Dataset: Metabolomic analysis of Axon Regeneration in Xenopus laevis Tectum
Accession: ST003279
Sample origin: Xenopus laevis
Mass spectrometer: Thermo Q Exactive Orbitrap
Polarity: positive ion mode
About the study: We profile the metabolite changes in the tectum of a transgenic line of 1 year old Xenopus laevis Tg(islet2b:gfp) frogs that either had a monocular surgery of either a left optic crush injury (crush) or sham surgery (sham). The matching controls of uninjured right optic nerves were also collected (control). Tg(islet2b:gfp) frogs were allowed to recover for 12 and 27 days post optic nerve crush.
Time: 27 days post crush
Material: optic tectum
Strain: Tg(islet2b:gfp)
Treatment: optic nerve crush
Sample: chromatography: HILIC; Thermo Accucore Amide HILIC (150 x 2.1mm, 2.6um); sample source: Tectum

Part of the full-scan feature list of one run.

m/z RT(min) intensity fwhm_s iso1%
228.2317 2.66 1.8e5 5 -
845.4119 2.66 1.8e5 8 -
763.4904 2.66 1.7e5 5 63
741.3857 2.66 1.6e5 4 -
757.3600 2.66 1.6e5 5 -
763.3768 2.66 1.6e5 5 -
276.2682 2.66 1.6e5 5 -
697.3602 2.66 1.5e5 5 -
653.3339 2.66 1.5e5 5 -
801.3859 2.66 1.5e5 6 -
387.0861 2.66 1.5e5 6 -
421.3162 2.66 1.5e5 5 -
796.5394 2.66 1.5e5 5 -
156.0418 2.66 1.5e5 5 -
752.5137 2.66 1.4e5 4 -
368.2883 2.66 1.4e5 5 -
790.5504 2.66 1.4e5 5 -
625.3908 2.66 1.4e5 4 -
526.4302 2.66 1.4e5 6 -
702.4982 2.66 1.4e5 4 -
912.5350 2.66 1.4e5 4 -
398.2403 2.66 1.4e5 6 -
158.1537 2.66 1.3e5 5 -
288.2889 2.66 1.3e5 4 -
615.3255 2.66 1.3e5 6 -
286.2731 2.66 1.3e5 6 -
400.3049 2.66 1.3e5 5 -
362.3041 2.66 1.3e5 5 -
250.2008 2.66 1.2e5 3 -
330.3104 2.66 1.2e5 6 -
310.2214 2.66 1.2e5 4 -
240.9664 2.66 1.2e5 5 -
516.3008 2.66 1.2e5 4 -
449.3476 2.66 1.2e5 4 -
155.1539 2.66 1.2e5 6 -
746.5240 2.66 1.2e5 5 -
468.3884 2.66 1.2e5 5 -
785.4124 2.66 1.2e5 5 -
195.0985 2.66 1.1e5 4 -
719.4640 2.66 1.1e5 4 105
414.3354 2.66 1.1e5 8 -
81.9883 2.66 1.1e5 5 -
565.2816 2.66 1.1e5 5 -
512.4143 2.66 1.1e5 5 -
599.3887 2.66 1.1e5 4 -
439.1905 2.66 1.0e5 4 -
106.0653 2.66 1.0e5 7 -
472.3621 2.66 1.0e5 4 -
222.1695 2.66 1.0e5 6 -
495.0891 2.66 1.0e5 5 -
658.4713 2.66 9.9e4 4 -
416.2842 2.66 9.7e4 3 -
438.3777 2.66 9.7e4 5 -
334.2861 2.66 9.6e4 5 -
90.9770 2.66 9.6e4 6 -
230.2473 2.66 9.5e4 6 -
777.5059 2.66 9.3e4 5 -
101.1075 2.66 9.3e4 5 -
236.1499 2.66 9.3e4 5 -
115.1230 2.66 9.3e4 4 -
786.4734 2.66 9.1e4 4 15
209.2007 2.66 9.1e4 9 -
390.3355 2.66 9.0e4 5 -
296.2423 2.66 8.8e4 4 -
405.0522 2.66 8.7e4 4 -
460.3101 2.66 8.7e4 4 -
833.4687 2.66 8.6e4 5 -
324.2425 2.66 8.6e4 5 -
873.4636 2.66 8.5e4 5 -
286.3096 2.66 8.3e4 5 -
386.2373 2.66 8.2e4 4 -
675.4386 2.66 8.1e4 3 -
548.3623 2.66 8.0e4 6 -
474.2896 2.66 7.9e4 4 -
252.1434 2.66 7.9e4 7 -
88.1124 2.77 3.5e5 3 -
146.1171 2.77 3.4e5 5 -
118.0862 2.77 2.2e5 4 -
273.1662 2.77 2.0e5 5 -
178.0718 2.77 2.0e5 5 -
217.1040 2.77 1.9e5 5 -
342.3355 2.77 1.5e5 5 -
409.1819 2.77 1.4e5 4 -
497.2341 2.77 1.4e5 5 -
81.0451 2.77 1.3e5 5 -
541.2603 2.77 1.3e5 5 -
95.0606 2.77 1.3e5 4 -
200.0536 2.77 8.9e4 4 -
123.0789 2.77 8.9e4 5 -
87.0920 2.77 8.8e4 4 -
69.0453 2.77 8.6e4 4 -
597.3378 2.77 8.3e4 5 -
553.3115 2.77 7.9e4 6 -
155.1440 2.77 7.1e4 4 -
313.1973 2.77 6.7e4 5 -
215.1247 2.77 6.7e4 4 -
116.1069 2.77 6.2e4 5 -
212.1486 2.77 6.2e4 5 -
280.0957 2.77 5.6e4 5 -
79.9901 2.79 5.5e5 4 -
365.1559 2.79 1.4e5 4 -
453.2079 2.79 1.3e5 4 -
741.4632 2.79 1.1e5 4 -
613.3383 2.79 1.1e5 4 -
121.0161 2.79 9.4e4 4 -
481.2601 2.79 8.1e4 5 -
665.4639 2.79 7.9e4 5 -
203.1748 2.79 7.7e4 4 -
347.3125 2.79 7.4e4 4 -
256.2625 2.79 6.7e4 5 -
270.3145 2.79 6.6e4 6 -
786.0045 2.79 6.2e4 4 -
805.4163 2.79 6.1e4 5 -
685.3901 2.79 5.7e4 6 -
175.0013 2.86 6.4e5 4 -
118.0862 2.86 6.3e5 4 -
217.1041 2.86 6.2e5 4 -
178.0719 2.86 6.1e5 4 -
273.1664 2.86 6.0e5 4 11
652.4094 2.86 5.7e5 4 -
154.0720 2.86 5.6e5 4 -
696.4356 2.86 5.6e5 4 -
300.2008 2.86 5.5e5 4 11
159.0274 2.86 5.3e5 4 -
353.1442 2.86 5.0e5 4 20
784.4879 2.86 4.8e5 4 32
305.1561 2.86 4.8e5 4 14
100.1123 2.86 4.5e5 4 -
125.1072 2.86 4.4e5 4 -
228.2680 2.86 4.4e5 4 17
576.4088 2.86 4.0e5 4 36
261.1301 2.86 3.9e5 4 -
88.1124 2.86 3.9e5 4 -
348.3250 2.86 3.8e5 4 18
342.3356 2.86 3.8e5 4 -
368.4240 2.86 3.7e5 4 21
326.3771 2.86 3.6e5 4 25
532.3828 2.86 3.6e5 4 33
130.1588 2.86 3.4e5 4 -
620.4350 2.86 3.3e5 4 46
138.0488 2.86 3.3e5 4 -
318.2782 2.86 3.2e5 4 20
409.1822 2.86 3.2e5 4 -
314.3043 2.86 3.2e5 4 17
541.2605 2.86 3.1e5 4 26
453.2082 2.86 3.1e5 4 -
365.1562 2.86 3.0e5 4 -
141.1383 2.86 3.0e5 4 -
200.0538 2.86 2.9e5 4 -
349.1821 2.86 2.8e5 4 -
312.3615 2.86 2.8e5 4 -
374.3406 2.86 2.8e5 4 25
610.3699 2.86 2.7e5 4 22
321.1300 2.86 2.7e5 4 -
828.5137 2.86 2.7e5 4 47
242.2835 2.86 2.6e5 4 -
629.3127 2.86 2.6e5 4 28
198.0972 2.86 2.6e5 4 -
132.0030 2.86 2.6e5 4 -
497.2343 2.86 2.6e5 4 23
664.4611 2.86 2.5e5 4 44
205.0789 2.86 2.5e5 4 -
118.1226 2.86 2.5e5 4 -
208.1174 2.86 2.4e5 4 -
585.2865 2.86 2.3e5 4 24
488.3568 2.86 2.3e5 4 -
139.1226 2.86 2.3e5 4 -
277.1132 2.86 2.3e5 4 -
388.3925 2.86 2.2e5 4 -
285.2893 2.86 2.2e5 4 -
132.1017 2.86 2.2e5 4 -
566.3438 2.86 2.1e5 4 -
312.2887 2.86 2.1e5 4 -
203.1749 2.86 2.1e5 4 -
282.1903 2.86 2.1e5 4 -
313.3203 2.86 2.1e5 4 -
277.1041 2.86 2.0e5 4 -
352.1814 2.86 2.0e5 4 30
366.2911 2.86 2.0e5 4 25
692.4043 2.86 2.0e5 4 38
296.2938 2.86 2.0e5 4 -
780.4566 2.86 2.0e5 4 52
708.4872 2.86 2.0e5 4 -
648.3782 2.86 2.0e5 4 -
271.2736 2.86 2.0e5 4 -
299.3049 2.86 1.9e5 4 23
215.1248 2.86 1.9e5 4 -
654.3958 2.86 1.9e5 4 35
286.3096 2.86 1.9e5 4 -
437.2344 2.86 1.9e5 4 -
195.0984 2.86 1.9e5 4 -
481.2605 2.86 1.9e5 4 -
340.3200 2.86 1.9e5 4 -
155.1441 2.86 1.9e5 4 -
736.4305 2.86 1.9e5 4 34
344.2111 2.86 1.9e5 4 -
393.2082 2.86 1.8e5 4 -
340.3927 2.86 1.8e5 4 -
212.1487 2.86 1.8e5 4 -
324.1501 2.86 1.8e5 4 -
